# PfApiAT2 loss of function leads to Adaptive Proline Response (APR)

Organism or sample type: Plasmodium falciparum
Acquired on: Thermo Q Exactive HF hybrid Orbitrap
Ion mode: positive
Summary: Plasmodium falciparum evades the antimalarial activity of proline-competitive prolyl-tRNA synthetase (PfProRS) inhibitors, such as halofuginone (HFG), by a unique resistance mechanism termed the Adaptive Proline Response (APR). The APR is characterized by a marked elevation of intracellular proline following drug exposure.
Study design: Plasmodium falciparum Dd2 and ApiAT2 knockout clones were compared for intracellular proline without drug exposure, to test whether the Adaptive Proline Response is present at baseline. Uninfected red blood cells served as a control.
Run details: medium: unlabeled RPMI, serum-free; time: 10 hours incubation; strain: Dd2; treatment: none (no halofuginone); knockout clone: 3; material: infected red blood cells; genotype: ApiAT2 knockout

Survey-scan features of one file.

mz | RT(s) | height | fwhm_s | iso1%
282.279 | 120 | 1.9e6 | 3 | 18
192.138 | 120 | 1.8e6 | 2 | 14
376.318 | 120 | 3.9e5 | 3 | -
269.174 | 120 | 2.9e5 | 10 | -
284.294 | 120 | 2.6e6 | 3 | 21
267.112 | 120 | 8.2e5 | 6 | -
331.165 | 120 | 6.9e5 | 7 | 29
364.341 | 120 | 4.1e5 | 3 | -
451.173 | 120 | 3.9e5 | 3 | 30
233.211 | 120 | 3.9e5 | 3 | -
347.315 | 120 | 3.0e5 | 3 | -
212.201 | 120 | 5.1e5 | 3 | -
350.326 | 120 | 5.1e5 | 4 | 24
99.044 | 120 | 3.8e5 | 13 | -
446.217 | 121 | 2.8e6 | 3 | 28
280.263 | 121 | 1.5e6 | 3 | 18
359.159 | 121 | 5.4e5 | 4 | 24
474.248 | 121 | 5.1e5 | 2 | 28
399.394 | 121 | 3.3e5 | 3 | -
297.133 | 121 | 2.1e6 | 5 | 18
256.117 | 121 | 1.9e6 | 3 | 13
224.091 | 121 | 1.9e6 | 5 | 12
184.097 | 121 | 6.1e5 | 2 | -
100.076 | 121 | 4.5e5 | 3 | -
333.299 | 121 | 4.3e5 | 5 | -
327.133 | 121 | 3.8e5 | 3 | -
467.167 | 121 | 2.9e5 | 2 | -
565.566 | 121 | 2.8e5 | 3 | -
445.185 | 121 | 2.8e6 | 2 | 27
462.212 | 121 | 1.7e6 | 2 | 24
152.070 | 121 | 1.4e6 | 5 | -
228.232 | 121 | 1.0e6 | 3 | 15
374.302 | 121 | 8.5e5 | 3 | 22
368.315 | 121 | 7.4e5 | 4 | 29
173.153 | 121 | 5.3e5 | 2 | -
151.096 | 121 | 3.3e5 | 9 | -
254.102 | 121 | 3.2e5 | 6 | -
450.202 | 121 | 3.0e5 | 3 | -
335.294 | 121 | 3.0e5 | 2 | -
249.206 | 122 | 2.5e6 | 2 | 14
256.263 | 122 | 2.1e6 | 2 | 16
319.284 | 122 | 1.4e6 | 2 | 20
336.310 | 122 | 9.7e5 | 2 | 22
113.060 | 122 | 4.1e5 | 8 | -
343.128 | 122 | 3.6e5 | 5 | -
118.086 | 122 | 3.1e5 | 2 | -
171.101 | 122 | 3.0e5 | 8 | -
149.060 | 122 | 2.8e5 | 3 | -
537.535 | 122 | 6.7e5 | 2 | 34
403.149 | 122 | 5.3e5 | 2 | -
285.123 | 122 | 4.2e5 | 5 | -
414.320 | 122 | 4.1e5 | 2 | -
237.148 | 122 | 3.0e5 | 8 | -
510.223 | 122 | 3.0e5 | 3 | -
703.296 | 122 | 2.0e6 | 7 | 43
169.086 | 122 | 8.7e5 | 6 | -
600.353 | 122 | 8.6e5 | 2 | 35
627.244 | 122 | 4.4e5 | 5 | -
207.138 | 122 | 4.2e5 | 5 | -
179.106 | 122 | 4.0e5 | 7 | -
317.149 | 122 | 3.8e5 | 4 | -
393.165 | 122 | 3.2e5 | 4 | -
307.247 | 122 | 2.1e6 | 2 | 14
673.285 | 122 | 1.3e6 | 5 | 42
178.086 | 122 | 1.3e6 | 2 | -
400.305 | 122 | 1.2e6 | 2 | -
366.299 | 122 | 1.0e6 | 3 | 23
371.123 | 122 | 8.6e5 | 2 | 19
225.148 | 122 | 7.1e5 | 4 | -
165.091 | 122 | 6.5e5 | 9 | -
291.252 | 122 | 6.2e5 | 4 | -
324.274 | 122 | 5.5e5 | 2 | -
348.289 | 122 | 5.3e5 | 3 | 32
227.127 | 122 | 4.2e5 | 8 | -
180.102 | 122 | 4.1e5 | 6 | -
253.179 | 122 | 4.1e5 | 13 | -
205.143 | 122 | 3.6e5 | 2 | -
283.153 | 122 | 3.3e5 | 7 | -
421.160 | 122 | 3.2e5 | 3 | -
223.169 | 122 | 3.2e5 | 7 | -
223.133 | 122 | 3.0e5 | 6 | -
382.316 | 122 | 2.8e5 | 2 | -
308.279 | 122 | 2.8e5 | 4 | -
253.143 | 122 | 2.7e5 | 8 | -
177.127 | 122 | 2.7e5 | 7 | -
166.086 | 123 | 2.2e6 | 2 | -
267.159 | 123 | 9.9e5 | 4 | 21
394.352 | 123 | 6.9e5 | 3 | -
233.174 | 123 | 5.2e5 | 2 | -
324.289 | 123 | 4.1e5 | 3 | -
279.180 | 123 | 4.0e5 | 2 | -
377.325 | 123 | 3.8e5 | 3 | -
197.117 | 123 | 3.7e5 | 6 | -
277.237 | 123 | 3.5e5 | 2 | -
570.244 | 123 | 3.4e5 | 3 | -
200.201 | 123 | 1.2e6 | 2 | -
689.280 | 123 | 5.7e5 | 4 | 40
235.190 | 123 | 5.6e5 | 2 | -
195.138 | 123 | 4.2e5 | 14 | -
185.117 | 123 | 4.0e5 | 5 | -
659.270 | 123 | 3.8e5 | 3 | -
408.367 | 123 | 3.6e5 | 3 | -
198.076 | 123 | 2.0e6 | 2 | -
123.081 | 123 | 2.0e6 | 8 | -
167.106 | 123 | 1.9e6 | 10 | -
251.164 | 123 | 1.8e6 | 4 | -
183.101 | 123 | 1.8e6 | 8 | 11
293.195 | 123 | 1.6e6 | 2 | 15
183.078 | 123 | 1.6e6 | 2 | -
212.092 | 123 | 1.6e6 | 4 | 14
326.305 | 123 | 1.6e6 | 3 | -
161.132 | 123 | 1.5e6 | 2 | -
291.216 | 123 | 1.4e6 | 2 | -
250.177 | 123 | 1.2e6 | 2 | -
101.060 | 123 | 1.2e6 | 2 | -
357.058 | 123 | 1.2e6 | 2 | -
95.086 | 123 | 1.1e6 | 2 | -
631.275 | 123 | 1.1e6 | 3 | 41
494.192 | 123 | 1.1e6 | 2 | 21
121.101 | 123 | 1.1e6 | 4 | -
329.149 | 123 | 1.0e6 | 3 | 21
229.180 | 123 | 1.0e6 | 2 | -
347.159 | 123 | 9.9e5 | 3 | 22
235.154 | 123 | 9.3e5 | 2 | -
350.305 | 123 | 9.3e5 | 4 | 27
172.169 | 123 | 9.2e5 | 2 | -
240.195 | 123 | 8.9e5 | 2 | -
153.091 | 123 | 8.5e5 | 6 | -
380.336 | 123 | 8.4e5 | 2 | -
370.331 | 123 | 8.1e5 | 2 | 28
115.076 | 123 | 7.7e5 | 8 | -
558.244 | 123 | 7.6e5 | 2 | 32
215.164 | 123 | 7.5e5 | 2 | -
141.091 | 123 | 7.4e5 | 6 | -
151.148 | 123 | 7.2e5 | 2 | -
268.227 | 123 | 6.9e5 | 2 | -
613.265 | 123 | 6.6e5 | 2 | 44
139.111 | 123 | 6.4e5 | 6 | -
151.111 | 123 | 6.1e5 | 4 | -
169.122 | 123 | 6.0e5 | 4 | -
312.253 | 123 | 6.0e5 | 2 | -
331.128 | 123 | 5.8e5 | 3 | -
452.394 | 123 | 5.6e5 | 2 | -
540.234 | 123 | 5.6e5 | 2 | -
389.134 | 123 | 5.5e5 | 4 | -
526.218 | 123 | 5.5e5 | 2 | 31
239.200 | 123 | 5.5e5 | 2 | -
230.102 | 123 | 5.4e5 | 4 | -
229.193 | 123 | 5.3e5 | 2 | -
242.175 | 123 | 5.2e5 | 2 | -
273.253 | 123 | 5.1e5 | 2 | -
389.170 | 123 | 5.1e5 | 2 | -
125.096 | 123 | 5.1e5 | 8 | -
343.164 | 123 | 5.0e5 | 4 | -
363.310 | 123 | 5.0e5 | 2 | -
155.046 | 123 | 5.0e5 | 2 | -
123.117 | 123 | 4.8e5 | 3 | -
139.075 | 123 | 4.8e5 | 9 | -
317.112 | 123 | 4.5e5 | 3 | -
183.138 | 123 | 4.4e5 | 3 | -
217.162 | 123 | 4.4e5 | 2 | -
319.298 | 123 | 4.3e5 | 2 | -
298.273 | 123 | 4.2e5 | 2 | -
480.176 | 123 | 4.1e5 | 3 | -
127.075 | 123 | 4.0e5 | 9 | -
310.222 | 123 | 3.9e5 | 2 | -
165.127 | 123 | 3.6e5 | 4 | -
373.138 | 123 | 3.6e5 | 3 | -
494.227 | 123 | 3.6e5 | 2 | -
173.165 | 123 | 3.5e5 | 2 | -
186.185 | 123 | 3.3e5 | 2 | -
340.247 | 123 | 3.3e5 | 2 | -
363.154 | 123 | 3.3e5 | 3 | -
512.202 | 123 | 3.3e5 | 2 | -
184.169 | 123 | 3.2e5 | 2 | -
99.081 | 123 | 3.1e5 | 3 | -
405.128 | 123 | 3.1e5 | 3 | -
235.169 | 123 | 3.1e5 | 8 | -
294.242 | 123 | 3.0e5 | 1 | -
127.112 | 123 | 2.9e5 | 5 | -
405.165 | 123 | 2.9e5 | 4 | -
137.132 | 123 | 2.9e5 | 2 | -
157.122 | 123 | 2.9e5 | 3 | -
113.096 | 123 | 2.8e5 | 2 | -
276.195 | 123 | 2.8e5 | 1 | -
599.249 | 123 | 2.8e5 | 2 | -
458.347 | 123 | 2.7e5 | 2 | -
581.239 | 123 | 2.7e5 | 2 | -
198.185 | 124 | 3.9e6 | 4 | 13
181.026 | 124 | 3.9e6 | 2 | -
448.232 | 124 | 3.4e6 | 2 | 29
333.144 | 124 | 2.8e6 | 2 | 22
197.153 | 124 | 2.6e6 | 2 | 12
179.143 | 124 | 2.2e6 | 2 | 14
377.170 | 124 | 1.8e6 | 2 | 22
345.144 | 124 | 1.8e6 | 2 | 16
109.101 | 124 | 1.7e6 | 2 | -
200.164 | 124 | 1.6e6 | 2 | 11
163.133 | 124 | 1.6e6 | 207 | -
391.149 | 124 | 1.6e6 | 2 | 19
254.211 | 124 | 1.5e6 | 2 | 20
361.139 | 124 | 1.5e6 | 2 | 20
375.154 | 124 | 1.5e6 | 3 | 22
149.931 | 124 | 1.4e6 | 2 | -
212.164 | 124 | 1.3e6 | 3 | -
424.362 | 124 | 1.3e6 | 2 | 24
306.242 | 124 | 1.2e6 | 2 | -
438.378 | 124 | 1.2e6 | 2 | 26
468.389 | 124 | 1.2e6 | 2 | 25
488.357 | 124 | 1.2e6 | 2 | 29
155.106 | 124 | 1.1e6 | 3 | -
154.086 | 124 | 1.1e6 | 3 | -
444.331 | 124 | 1.1e6 | 2 | 30
198.052 | 124 | 1.0e6 | 2 | -
532.384 | 124 | 9.5e5 | 2 | 31
198.149 | 124 | 8.8e5 | 2 | -
482.405 | 124 | 8.7e5 | 2 | 24
437.373 | 124 | 8.5e5 | 2 | -
133.101 | 124 | 8.0e5 | 2 | -
313.118 | 124 | 7.7e5 | 3 | -
407.181 | 124 | 7.7e5 | 2 | -
359.123 | 124 | 7.5e5 | 2 | -
353.047 | 124 | 7.3e5 | 2 | -
272.221 | 124 | 7.0e5 | 2 | -
137.096 | 124 | 6.5e5 | 7 | -
419.351 | 124 | 6.2e5 | 3 | -
186.149 | 124 | 6.1e5 | 2 | -
111.081 | 124 | 5.9e5 | 3 | -
413.195 | 124 | 5.8e5 | 2 | -
453.368 | 124 | 5.6e5 | 2 | 48
149.096 | 124 | 5.6e5 | 5 | -
129.091 | 124 | 5.5e5 | 2 | -
135.117 | 124 | 5.3e5 | 2 | -
377.134 | 124 | 5.3e5 | 2 | -
645.291 | 124 | 5.2e5 | 2 | -
109.065 | 124 | 5.2e5 | 6 | -
496.420 | 124 | 5.2e5 | 2 | -
496.207 | 124 | 5.1e5 | 2 | -
476.264 | 124 | 5.1e5 | 2 | -
81.070 | 124 | 5.1e5 | 2 | -
258.097 | 124 | 5.1e5 | 3 | -
97.101 | 124 | 5.0e5 | 2 | -
283.144 | 124 | 5.0e5 | 2 | -
361.175 | 124 | 5.0e5 | 2 | -
526.431 | 124 | 4.9e5 | 2 | -
258.206 | 124 | 4.4e5 | 2 | -
194.081 | 124 | 4.2e5 | 3 | -
163.148 | 124 | 4.1e5 | 3 | -
171.149 | 124 | 4.0e5 | 148 | -
319.128 | 124 | 3.9e5 | 2 | -
83.085 | 124 | 3.9e5 | 2 | -
240.086 | 124 | 3.9e5 | 3 | -
296.258 | 124 | 3.7e5 | 3 | -
149.132 | 124 | 3.7e5 | 2 | -
283.107 | 124 | 3.7e5 | 2 | -
249.148 | 124 | 3.6e5 | 5 | -
105.070 | 124 | 3.6e5 | 3 | -
201.112 | 124 | 3.5e5 | 6 | -
767.374 | 124 | 3.5e5 | 3 | -
182.154 | 124 | 3.4e5 | 2 | -
401.159 | 124 | 3.4e5 | 2 | -
283.117 | 124 | 3.3e5 | 2 | -
540.447 | 124 | 3.3e5 | 2 | -
153.054 | 124 | 3.2e5 | 2 | -
151.075 | 124 | 3.2e5 | 9 | -
528.234 | 124 | 3.1e5 | 2 | -
221.190 | 124 | 3.1e5 | 2 | -
180.174 | 124 | 3.0e5 | 2 | -
314.305 | 124 | 2.8e5 | 3 | -
443.169 | 124 | 2.8e5 | 2 | -
147.931 | 124 | 1.2e6 | 2 | -
401.341 | 124 | 1.1e6 | 3 | -
209.117 | 124 | 1.1e6 | 3 | -
188.957 | 124 | 7.3e5 | 2 | -
512.415 | 124 | 6.9e5 | 2 | 40
184.133 | 124 | 6.9e5 | 2 | -
377.045 | 124 | 6.0e5 | 2 | -
181.158 | 124 | 5.9e5 | 2 | -
97.065 | 124 | 5.6e5 | 8 | -
190.957 | 124 | 5.5e5 | 2 | -
208.169 | 124 | 5.5e5 | 2 | -
147.117 | 124 | 4.9e5 | 3 | -
576.410 | 124 | 4.7e5 | 2 | -
752.398 | 124 | 4.5e5 | 3 | 48
502.373 | 124 | 3.5e5 | 2 | -
165.164 | 124 | 3.2e5 | 2 | -
89.060 | 124 | 2.8e5 | 15 | -
216.195 | 124 | 3.6e6 | 3 | 15
328.320 | 124 | 3.2e6 | 3 | 22
300.289 | 124 | 1.7e6 | 2 | 20
227.211 | 124 | 7.1e5 | 2 | -
397.382 | 124 | 6.4e5 | 3 | -
85.065 | 124 | 6.1e5 | 4 | -
230.175 | 124 | 4.7e5 | 2 | -
233.153 | 124 | 3.4e5 | 5 | -
199.169 | 124 | 3.4e5 | 3 | -
700.571 | 124 | 3.3e5 | 2 | -
372.346 | 124 | 3.2e5 | 2 | -
265.143 | 124 | 2.7e5 | 7 | -
242.211 | 124 | 3.6e6 | 2 | 14
130.159 | 124 | 1.7e6 | 1 | -
385.346 | 124 | 9.3e5 | 2 | 34
172.133 | 124 | 8.4e5 | 3 | -
599.503 | 124 | 7.3e5 | 3 | 45
159.030 | 124 | 4.7e5 | 5 | -
575.502 | 124 | 4.4e5 | 3 | 49
327.308 | 124 | 4.0e5 | 2 | -
210.185 | 124 | 2.9e5 | 3 | -
252.167 | 124 | 2.7e5 | 5 | -
207.159 | 125 | 1.8e6 | 4 | 12
170.117 | 125 | 6.3e5 | 3 | -
73.065 | 125 | 4.8e5 | 9 | -
625.518 | 125 | 4.1e5 | 3 | -
131.107 | 125 | 3.9e5 | 4 | -
186.212 | 125 | 3.5e5 | 2 | -
662.571 | 125 | 3.1e5 | 5 | -
217.107 | 125 | 3.0e5 | 14 | -
597.487 | 125 | 2.7e5 | 1 | -
601.519 | 125 | 1.1e6 | 3 | 41
313.273 | 125 | 1.1e6 | 6 | 23
284.331 | 125 | 1.1e6 | 9 | 24
603.535 | 125 | 1.0e6 | 3 | 42
118.065 | 125 | 9.5e5 | 10 | -
728.168 | 125 | 6.5e5 | 2 | 40
370.354 | 125 | 5.8e5 | 2 | -
660.555 | 125 | 5.3e5 | 5 | 49
341.304 | 125 | 4.5e5 | 14 | -
337.273 | 125 | 4.0e5 | 3 | -
550.628 | 125 | 3.3e5 | 7 | -
184.073 | 125 | 2.8e5 | 1 | -
339.288 | 125 | 1.9e6 | 12 | 25
130.159 | 125 | 1.8e6 | 7 | 8
638.571 | 125 | 1.5e6 | 6 | 45
612.555 | 125 | 1.1e6 | 18 | 47
636.555 | 125 | 7.8e5 | 5 | 44
577.518 | 125 | 7.2e5 | 5 | 39
190.086 | 125 | 5.6e5 | 11 | -
634.539 | 125 | 5.1e5 | 6 | 48
610.539 | 125 | 5.1e5 | 6 | 38
760.583 | 125 | 3.6e5 | 3 | 46
208.060 | 125 | 3.0e5 | 17 | -
632.523 | 125 | 2.7e5 | 3 | -
641.590 | 125 | 2.7e5 | 21 | -
230.140 | 125 | 1.2e6 | 11 | -
83.060 | 126 | 3.1e5 | 7 | -
214.079 | 126 | 2.9e5 | 13 | -
340.046 | 128 | 2.8e5 | 8 | -
122.081 | 128 | 2.8e5 | 8 | -
74.096 | 129 | 2.6e6 | 6 | -
244.081 | 129 | 5.9e5 | 8 | -
202.216 | 129 | 3.2e6 | 8 | 14
211.063 | 129 | 3.8e5 | 4 | -
338.049 | 129 | 3.8e5 | 10 | -
147.076 | 129 | 2.7e5 | 11 | -
80.948 | 129 | 3.8e5 | 14 | -
140.070 | 130 | 2.9e5 | 8 | -
86.096 | 131 | 3.8e5 | 1 | -
74.096 | 131 | 3.6e6 | 2 | -
265.003 | 132 | 6.7e5 | 22 | -
102.128 | 133 | 1.2e6 | 4 | -
640.586 | 133 | 6.2e5 | 23 | -
118.065 | 133 | 6.4e5 | 16 | -
158.027 | 139 | 3.1e6 | 2 | -
250.987 | 140 | 2.0e6 | 27 | -
488.300 | 140 | 2.8e5 | 12 | -
460.269 | 141 | 9.6e5 | 14 | 30
158.154 | 142 | 4.3e5 | 9 | 12
315.133 | 143 | 5.8e5 | 7 | 24
158.027 | 144 | 3.0e6 | 3 | -
256.227 | 144 | 9.3e5 | 5 | 18
211.169 | 145 | 3.3e6 | 4 | -
175.148 | 145 | 1.6e6 | 4 | 13
244.081 | 145 | 5.5e5 | 7 | 10
166.086 | 145 | 2.7e5 | 6 | -
193.159 | 145 | 3.1e6 | 3 | 13
273.253 | 145 | 1.0e6 | 4 | 17
250.177 | 145 | 8.2e5 | 4 | -
109.101 | 145 | 5.6e5 | 15 | -
328.320 | 145 | 5.2e5 | 3 | 22
242.211 | 145 | 4.9e5 | 10 | 20
254.211 | 145 | 3.0e5 | 4 | -
229.180 | 145 | 3.4e5 | 3 | -
179.143 | 146 | 9.1e5 | 4 | 14
212.172 | 146 | 5.0e5 | 4 | -
95.086 | 146 | 3.9e5 | 6 | -
197.153 | 146 | 1.2e6 | 3 | 13
161.132 | 146 | 5.7e5 | 3 | 15
215.164 | 146 | 3.1e5 | 4 | -
300.289 | 146 | 3.4e5 | 3 | 25
236.162 | 146 | 2.8e5 | 3 | -
207.159 | 147 | 2.0e6 | 6 | 11
200.164 | 147 | 1.0e6 | 4 | -
377.170 | 147 | 4.3e5 | 5 | -
131.107 | 147 | 3.2e5 | 6 | -
224.092 | 147 | 3.1e5 | 5 | 14
158.027 | 147 | 3.3e6 | 3 | -
73.065 | 147 | 3.6e5 | 6 | -
212.164 | 148 | 7.3e5 | 4 | 13
301.118 | 148 | 2.5e6 | 11 | 18
333.144 | 148 | 1.1e6 | 10 | -
